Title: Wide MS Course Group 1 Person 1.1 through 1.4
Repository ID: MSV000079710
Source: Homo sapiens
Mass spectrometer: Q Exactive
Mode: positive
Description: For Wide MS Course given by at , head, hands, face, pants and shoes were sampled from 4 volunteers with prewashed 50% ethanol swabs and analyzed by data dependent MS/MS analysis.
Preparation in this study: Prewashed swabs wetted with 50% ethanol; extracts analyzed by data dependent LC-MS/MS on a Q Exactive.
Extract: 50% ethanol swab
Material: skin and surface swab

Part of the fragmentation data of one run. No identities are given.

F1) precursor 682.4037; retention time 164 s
strong (>30%): 95.0163 147.0471
medium (5-30%): 77.0059 89.0602 121.0317 145.0679 148.0487 165.0576 189.0940 191.0732 235.0993
weak (<5%): 87.0445 96.0154 117.0912 133.0860 192.0751 279.1252

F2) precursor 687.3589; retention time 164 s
strong (>30%): 687.3587
medium (5-30%): 669.3479
weak (<5%): 181.0493 670.3514

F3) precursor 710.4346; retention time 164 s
strong (>30%): 95.0163 147.0471 191.0732
medium (5-30%): 77.0059 89.0602 121.0316 145.0679 148.0487 165.0576 189.0940 235.0993
weak (<5%): 87.0445 117.0911 133.0860 192.0752 279.1250 629.3568 710.4342

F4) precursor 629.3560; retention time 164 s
strong (>30%): 95.0163 147.0471
medium (5-30%): 77.0059 121.0317 145.0679 148.0486 165.0576 189.0940 191.0732
weak (<5%): 87.0445 89.0602 96.0154 117.0911 119.0161 192.0754 235.0992

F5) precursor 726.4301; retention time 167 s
strong (>30%): 95.0163 147.0470
medium (5-30%): 77.0059 89.0602 121.0317 145.0679 148.0488 165.0576 189.0940 191.0732 235.0992
weak (<5%): 87.0445 117.0911 119.0160 133.0859 192.0752 279.1256

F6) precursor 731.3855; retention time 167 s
strong (>30%): 731.3851
weak (<5%): 713.3742 714.3762 715.3778

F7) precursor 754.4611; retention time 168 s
strong (>30%): 95.0163 147.0471 191.0733
medium (5-30%): 77.0059 89.0602 121.0317 145.0679 148.0488 165.0577 189.0940 235.0995 754.4604
weak (<5%): 87.0445 96.0154 117.0912 119.0161 133.0859 192.0753

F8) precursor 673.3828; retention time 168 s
strong (>30%): 95.0164 147.0471
medium (5-30%): 77.0059 89.0602 121.0317 145.0679 148.0492 165.0577 189.0941 191.0733
weak (<5%): 87.0446 96.0154 113.0267 117.0912 119.0161 192.0754 235.0994 673.3894

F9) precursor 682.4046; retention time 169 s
strong (>30%): 95.0164 147.0472 191.0733
medium (5-30%): 77.0060 89.0602 121.0318 145.0679 148.0510 165.0577 181.0497 189.0938 235.0993
weak (<5%): 87.0447 117.0913 119.0174 133.0859 137.0614 192.0758

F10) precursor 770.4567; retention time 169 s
strong (>30%): 95.0163 147.0471
medium (5-30%): 77.0059 89.0602 121.0317 145.0679 148.0485 165.0577 189.0941 191.0733 235.0993
weak (<5%): 87.0446 96.0154 117.0912 119.0161 133.0860 192.0750

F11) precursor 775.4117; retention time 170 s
strong (>30%): 775.4111
weak (<5%): 757.3999 758.4040 759.4048

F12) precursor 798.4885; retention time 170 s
strong (>30%): 95.0164 147.0472 191.0733
medium (5-30%): 77.0060 89.0602 121.0317 145.0679 148.0489 165.0577 189.0941 235.0994
weak (<5%): 87.0446 96.0155 117.0912 119.0163 133.0861 192.0751 798.4891

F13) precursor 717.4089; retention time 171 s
strong (>30%): 95.0164 147.0472
medium (5-30%): 77.0060 89.0602 121.0318 145.0679 148.0485 165.0578 181.0494 189.0940 191.0733
weak (<5%): 87.0446 96.0155 117.0912 119.0161 133.0863 235.0993 717.4085

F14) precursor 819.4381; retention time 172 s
strong (>30%): 819.4374
weak (<5%): 151.0390 181.0494 275.0913 331.1229 801.4281 802.4294 803.4434

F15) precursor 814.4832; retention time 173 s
strong (>30%): 95.0163 147.0471
medium (5-30%): 77.0059 89.0602 121.0317 145.0679 148.0487 165.0577 189.0941 191.0733 235.0994
weak (<5%): 87.0445 96.0154 117.0911 119.0162 133.0860 192.0753

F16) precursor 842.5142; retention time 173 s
strong (>30%): 95.0164 147.0471 191.0733
medium (5-30%): 77.0060 89.0602 121.0317 145.0679 148.0480 165.0578 189.0940 235.0995
weak (<5%): 87.0445 117.0913 119.0160 133.0861 181.0498 192.0754 842.5141

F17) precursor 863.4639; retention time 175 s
strong (>30%): 863.4633
weak (<5%): 181.0521 845.4519 846.4563

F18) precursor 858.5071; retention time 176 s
strong (>30%): 95.0163 147.0471 191.0733
medium (5-30%): 77.0059 89.0602 121.0317 145.0679 148.0485 165.0578 189.0940 235.0994
weak (<5%): 87.0446 96.0155 117.0912 119.0163 133.0859 181.0496 192.0751

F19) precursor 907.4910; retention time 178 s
strong (>30%): 907.4893
weak (<5%): 81.0349 889.4794 890.4810

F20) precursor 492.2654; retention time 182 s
strong (>30%): 95.0163 145.0679 147.0471
medium (5-30%): 77.0059 89.0602 121.0317 148.0489 165.0575 169.0346 189.0940 191.0732 195.0503 235.0990 279.1374 297.1484 365.1987
weak (<5%): 221.0660 366.2009

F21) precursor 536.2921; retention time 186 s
strong (>30%): 95.0163 147.0471
medium (5-30%): 77.0059 89.0602 121.0317 145.0679 148.0490 165.0576 169.0347 189.0940 191.0733 195.0502 221.0658 409.2247
weak (<5%): 192.0753 193.0703 196.0506 235.0993

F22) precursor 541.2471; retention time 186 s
strong (>30%): 541.2465
weak (<5%): 89.0603 95.0164 99.0457 109.0665 121.0662 137.0595 139.0771 147.0470 163.0771 165.0930 167.0726 181.0493 184.0731 257.0439 409.0918 410.1024 449.2167

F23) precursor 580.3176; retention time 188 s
strong (>30%): 95.0163 147.0471 195.0503
medium (5-30%): 77.0059 89.0602 121.0317 145.0679 148.0485 165.0577 169.0346 189.0940 191.0733 196.0509 221.0657 235.0993 453.2512
weak (<5%): 123.1170 193.0708

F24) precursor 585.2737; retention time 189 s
strong (>30%): 585.2724
medium (5-30%): 184.0732
weak (<5%): 86.0970 95.0165 104.1074 124.9999 137.0594 147.0477 181.0494 185.0768 493.2436

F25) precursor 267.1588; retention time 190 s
strong (>30%): 99.0445 123.0806 151.0753 152.0832 166.0625 183.1015 233.1535 267.1565
medium (5-30%): 93.0703 95.0859 105.0338 107.0858 119.0858 123.1169 145.1011 163.1116 209.1171 249.1481

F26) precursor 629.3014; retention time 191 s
strong (>30%): 629.2986
weak (<5%): 121.0665 137.0597 139.0752 147.0487 151.0390 167.0703 181.0495 184.0732 285.1172 297.1174 537.2681 538.2760

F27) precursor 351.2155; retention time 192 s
strong (>30%): 351.2141
medium (5-30%): 93.0714 99.0455 107.0858 109.0651 123.0806 125.0962 333.2111
weak (<5%): 95.0859 121.0649 121.1014 135.0806 139.0753 149.0962 153.0931 167.1090 183.1019 195.1013

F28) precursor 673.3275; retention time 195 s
strong (>30%): 673.3252
medium (5-30%): 151.0389 181.0494
weak (<5%): 79.0555 81.0341 83.0499 95.0495 107.0505 125.0614 137.0597 161.0618 163.0751 165.0931 169.0493 182.0527 295.0856 313.0911 581.2922

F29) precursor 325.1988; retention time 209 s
strong (>30%): 81.0705 83.0498 91.0547 93.0703 95.0497 95.0861 97.0652 99.0445 107.0859 109.0652 119.0872 123.0807 125.0963 127.1118 135.0806 137.0597 163.1116 183.1015

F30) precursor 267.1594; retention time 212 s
strong (>30%): 81.0705 93.0703 95.0860 97.0652 99.0444 105.0701 107.0858 109.0651 111.0807 121.1014 123.0806 133.1013 149.0981 165.1273 209.1172 249.1483 251.1639 267.1618

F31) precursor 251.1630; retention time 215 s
strong (>30%): 251.1618
medium (5-30%): 85.0654 93.0704 95.0860 99.0445 105.0702 107.0859 109.0651 123.0806 125.0962 133.1012 135.0804 147.1168 151.1117 157.1032 169.1223 175.1117 233.1530

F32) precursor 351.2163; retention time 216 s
strong (>30%): 351.2142
medium (5-30%): 93.0703 95.0860 99.0455 101.0601 107.0859 109.0650 123.0806 125.0962 133.1012 149.0982 165.0932 183.1015 209.1203 251.1296 293.1745 315.1959 333.2053

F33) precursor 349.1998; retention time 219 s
strong (>30%): 349.1984
medium (5-30%): 99.0445 101.0601 333.2052
weak (<5%): 93.0704 95.0860 107.0871 109.0652 123.0807 125.0961 147.1170 149.0962 165.0932 167.1068 183.1016 209.1205 293.1743 315.1949

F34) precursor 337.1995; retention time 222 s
strong (>30%): 337.1985
medium (5-30%): 93.0713 95.0496 95.0859 99.0445 105.0340 107.0860 109.0650 111.0808 123.0805 125.0963 131.1068 135.0805 151.0754 167.0725 253.0199 279.2408 311.0586

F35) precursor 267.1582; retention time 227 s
strong (>30%): 267.1566
medium (5-30%): 81.0704 85.0653 93.0703 95.0870 99.0445 99.0809 107.0858 109.0651 121.1013 123.0805 125.0964 149.0961 165.1274 167.1067 209.1169 231.1381 249.1482

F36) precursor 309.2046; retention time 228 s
strong (>30%): 93.0714 95.0870 99.0444 99.0808 107.0859 109.0651 109.1015 119.0857 121.1013 123.0806 125.0961 127.1134 133.1029 149.0961 167.0701 201.1514 205.1253 291.2002

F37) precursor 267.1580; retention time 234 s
strong (>30%): 267.1563
medium (5-30%): 81.0704 85.0653 93.0704 95.0869 97.0653 99.0444 107.0859 109.0289 109.0650 109.1015 121.1013 123.0806 125.0963 191.1065 209.1170 231.1379 249.1482

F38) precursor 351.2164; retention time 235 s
strong (>30%): 351.2203
medium (5-30%): 81.0705 93.0704 95.0496 95.0860 99.0444 107.0859 109.0651 111.0807 119.0858 121.1027 123.0806 125.0964 137.0962 145.1031 149.0962 165.0909 333.2100

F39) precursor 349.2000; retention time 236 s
strong (>30%): 349.2044
medium (5-30%): 81.0712 85.0662 93.0704 95.0495 95.0870 99.0455 107.0858 109.0664 119.0871 123.0806 125.0962 135.0805 145.0878 149.0963 165.0909 227.1310 315.1874

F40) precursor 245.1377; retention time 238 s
strong (>30%): 97.1016 124.0871 125.0962 189.1120
medium (5-30%): 79.0549 81.0705 83.0861 93.0703 98.1060 107.0858 109.1017 126.0996 135.0805 143.1084 153.0909 171.1017 190.1183 227.1271

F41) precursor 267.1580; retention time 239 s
strong (>30%): 81.0705 99.0445 107.0871 209.1173 249.1485 267.1567
medium (5-30%): 85.0662 93.0704 95.0870 99.0809 109.0287 109.0651 111.0807 121.1028 123.0806 125.0978 191.1066 231.1383

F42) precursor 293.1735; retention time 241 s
strong (>30%): 81.0705 93.0703 95.0859 99.0444 99.0808 107.0859 109.0650 109.1015 111.0807 119.0858 123.0806 127.1118 133.1028 135.0822 147.1167 149.0961 275.2049 293.1776

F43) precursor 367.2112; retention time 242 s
strong (>30%): 99.0445 107.0858 109.0650 123.0806 367.2082
medium (5-30%): 81.0704 93.0703 95.0506 95.0861 109.1016 111.0820 119.0872 125.0962 133.1013 135.0804 149.0963 205.1220 349.2002

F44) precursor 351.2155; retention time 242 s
strong (>30%): 351.2140
medium (5-30%): 81.0704 93.0704 95.0506 95.0859 99.0445 107.0858 109.0663 109.1014 111.0808 119.0871 121.1014 123.0821 125.0963 133.1015 135.0805 165.0909 333.2107

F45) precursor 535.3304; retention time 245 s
strong (>30%): 535.3279
medium (5-30%): 107.0859 109.0653 125.0962 137.0596 335.1828 419.2444
weak (<5%): 93.0703 95.0495 99.0445 111.0807 123.0807 165.0905 189.1135 227.1271 309.1656 477.2828 517.3162

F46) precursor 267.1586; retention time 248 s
strong (>30%): 81.0705 85.0653 93.0703 95.0860 99.0445 99.0808 107.0859 109.0651 109.1016 121.1013 123.0808 149.0980 191.1066 205.1222 209.1170 231.1378 249.1480 267.1625

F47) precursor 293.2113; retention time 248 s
strong (>30%): 81.0705 93.0703 95.0496 95.0860 107.0858 109.1015 119.0857 123.0806 125.0961 127.1118 133.1013 149.0961 151.1117 275.2049 293.2157
medium (5-30%): 99.0809 121.1013 155.1065

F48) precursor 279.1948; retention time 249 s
strong (>30%): 81.0704 91.0557 93.0704 95.0860 105.0714 107.0495 107.0858 109.0650 109.1028 123.0806 125.0964 133.1013 149.0235 151.1116 219.0603 233.1332 261.1892 279.1984

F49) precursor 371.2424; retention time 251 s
strong (>30%): 109.1014 371.2405
medium (5-30%): 79.0548 81.0704 83.0860 93.0704 95.0859 97.1016 107.0858 111.0807 119.0857 125.0962 155.1064 173.1173 199.1326 229.1467 329.1940 353.2318

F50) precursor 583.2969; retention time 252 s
strong (>30%): 583.2958
medium (5-30%): 107.0860 125.0977
weak (<5%): 81.0712 93.0713 95.0506 95.0870 97.0652 97.1025 99.0446 109.0663 109.1026 123.0805 135.0819 137.0612 227.1309 409.2252 523.2160

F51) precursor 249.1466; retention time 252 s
strong (>30%): 249.1503
medium (5-30%): 81.0704 83.0497 93.0713 95.0860 105.0702 107.0858 109.0651 119.0858 121.0650 123.0808 125.0971 131.0856 133.1029 135.0804 145.1012 153.0910 233.1538

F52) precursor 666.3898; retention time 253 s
strong (>30%): 95.0163 147.0471
medium (5-30%): 77.0059 89.0602 121.0317 133.0876 145.0679 148.0492 165.0577 189.0942 191.0733 235.0993
weak (<5%): 87.0454 117.0926 192.0751 227.1312 279.1257 541.3033

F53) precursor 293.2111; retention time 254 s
strong (>30%): 81.0704 93.0702 95.0496 95.0859 99.0808 107.0859 109.1015 121.1013 125.0962 127.1118 133.1011 147.1167 149.0960 151.1116 165.1273 177.0544 275.2001 277.1477

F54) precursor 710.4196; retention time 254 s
strong (>30%): 95.0163 147.0471 191.0733
medium (5-30%): 77.0059 89.0602 121.0318 133.0876 145.0679 148.0512 165.0577 184.0732 189.0944 235.0992
weak (<5%): 87.0455 95.0507 125.0963 192.0757 585.3261

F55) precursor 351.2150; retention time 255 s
strong (>30%): 351.2141
medium (5-30%): 81.0704 85.0653 93.0703 95.0497 95.0860 97.0662 99.0443 107.0859 109.0651 109.1014 111.0819 119.0857 123.0807 125.0962 133.1028 145.1223 149.0981

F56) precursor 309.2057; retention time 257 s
strong (>30%): 81.0704 93.0703 95.0860 99.0444 99.0809 107.0858 109.0651 109.1014 121.1015 123.0805 125.0962 133.1028 149.0980 193.1221 275.2047 291.1945 293.2154 309.2090

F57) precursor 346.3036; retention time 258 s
strong (>30%): 240.2319 241.2353 242.2382
medium (5-30%): 243.2408
weak (<5%): 241.2119

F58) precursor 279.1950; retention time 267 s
strong (>30%): 81.0705 93.0703 95.0496 95.0860 99.0808 105.0703 107.0859 109.0651 109.1016 119.0872 121.1014 123.0807 133.1011 135.0805 149.0235 151.1116 163.1116 261.1892

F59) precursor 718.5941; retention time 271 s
strong (>30%): 184.0734 272.2582 294.2401
medium (5-30%): 93.0713 97.1027 107.0870 125.0978 149.0982 161.0983 189.1141 227.1312 273.2661 295.2481
weak (<5%): 81.0710 97.0660 109.1025 131.0871 294.2095

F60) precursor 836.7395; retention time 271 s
strong (>30%): 294.2401
medium (5-30%): 295.2434 565.4910 566.4943
weak (<5%): 272.2582

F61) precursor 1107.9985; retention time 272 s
strong (>30%): 294.2401 565.4910
medium (5-30%): 295.2433 566.4943

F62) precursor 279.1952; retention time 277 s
strong (>30%): 81.0705 93.0703 95.0860 97.0652 105.0702 107.0858 109.0652 109.1014 111.0807 111.1171 121.1013 125.0598 127.1119 133.1030 135.1167 149.1324 165.0910 261.1891

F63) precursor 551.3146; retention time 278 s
strong (>30%): 81.0704 89.0602 93.0704 95.0496 95.0860 99.0447 107.0871 109.0653 109.1028 121.1015 123.0806 125.0964 145.1032 149.0962 165.0904 193.1211 227.1309 551.3108

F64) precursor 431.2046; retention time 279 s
strong (>30%): 133.0648
medium (5-30%): 134.0681
weak (<5%): 81.0341 83.0497 105.0703 107.0858 111.0443 123.0806 129.0547 151.0752 297.1330

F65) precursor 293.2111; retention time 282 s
strong (>30%): 81.0704 93.0704 95.0496 95.0860 99.0808 107.0858 109.1014 119.0856 121.1013 125.0962 133.1012 151.1118 195.1015 217.0748 237.1119 275.2003 277.2206 293.2155

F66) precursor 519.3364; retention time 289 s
strong (>30%): 519.3330
medium (5-30%): 81.0706 93.0702 95.0496 95.0860 97.1014 99.0446 105.0702 107.0859 109.1015 111.0808 119.0856 121.1013 125.0962 133.1012 147.1165 149.0960
weak (<5%): 461.2871

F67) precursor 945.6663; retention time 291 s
strong (>30%): 268.2633
medium (5-30%): 268.2362 269.2665 371.3263
weak (<5%): 372.3295

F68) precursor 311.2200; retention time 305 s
strong (>30%): 293.2111 311.2192
medium (5-30%): 81.0705 83.0861 93.0703 95.0860 97.1015 99.0808 107.0859 109.1015 121.1014 125.0962 135.1168 268.2628 275.2004 277.2159 294.2144 295.2261

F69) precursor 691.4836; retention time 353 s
strong (>30%): 691.4832
weak (<5%): 89.0612 110.0724 111.0928 112.0873

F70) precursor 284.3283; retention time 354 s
strong (>30%): 88.0771 102.0928
medium (5-30%): 76.0406 83.0867 85.1025 97.1027 116.1081 253.0894

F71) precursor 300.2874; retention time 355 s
strong (>30%): 300.2894
medium (5-30%): 104.0710
weak (<5%): 85.1018 105.0755 240.2359

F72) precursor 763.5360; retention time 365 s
strong (>30%): 763.5329
weak (<5%): 89.0609 95.9702 112.0883 195.0099 307.3137 440.9089

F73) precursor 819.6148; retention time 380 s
strong (>30%): 819.6158
weak (<5%): 89.0601 131.1083 133.0877

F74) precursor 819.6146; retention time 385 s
strong (>30%): 819.6161
weak (<5%): 131.1065
